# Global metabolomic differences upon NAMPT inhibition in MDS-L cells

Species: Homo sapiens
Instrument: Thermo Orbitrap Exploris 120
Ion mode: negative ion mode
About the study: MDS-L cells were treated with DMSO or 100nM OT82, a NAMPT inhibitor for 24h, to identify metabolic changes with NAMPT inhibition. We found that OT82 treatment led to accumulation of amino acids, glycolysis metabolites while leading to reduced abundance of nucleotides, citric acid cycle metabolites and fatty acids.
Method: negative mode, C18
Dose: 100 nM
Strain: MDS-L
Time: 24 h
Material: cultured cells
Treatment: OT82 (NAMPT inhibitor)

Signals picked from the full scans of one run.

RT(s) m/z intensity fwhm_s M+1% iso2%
110 262.096 1.0e5 2 - -
110 448.307 9.9e4 1 44 -
110 332.143 8.5e4 3 - -
110 131.035 8.3e4 25 - -
110 275.114 8.2e4 11 - -
110 269.085 6.4e4 1 - -
110 225.062 5.7e4 1 - -
110 159.030 4.8e4 8 - -
110 373.223 4.0e4 4 - -
110 333.156 1.3e5 8 - -
110 319.140 1.1e5 5 - -
110 211.061 7.2e4 3 - -
110 344.979 6.5e4 2 - -
110 162.049 5.8e4 3 - -
110 281.143 4.9e4 3 - -
110 259.191 4.2e4 2 - -
110 177.040 3.9e4 21 - -
110 257.103 2.9e5 5 - -
110 115.076 2.8e5 2 - -
110 89.024 2.1e5 40 - -
110 389.218 1.3e5 2 - -
110 343.176 1.2e5 8 - -
110 303.109 1.0e5 5 - -
110 573.292 8.6e4 1 - -
110 346.159 5.4e4 4 - -
110 355.213 4.3e4 1 - -
110 147.019 3.5e4 45 - -
110 245.176 3.5e4 3 - -
111 329.161 4.2e5 4 19 -
111 317.124 4.0e5 4 17 -
111 365.137 2.2e5 3 20 30
111 375.166 2.0e5 4 - -
111 389.182 1.7e5 7 19 -
111 283.155 1.4e5 4 - -
111 249.153 1.3e5 2 - -
111 307.095 1.2e5 4 32 41
111 343.125 1.1e5 5 - -
111 113.024 1.1e5 21 - -
111 325.148 8.0e4 2 - -
111 231.087 7.6e4 27 - -
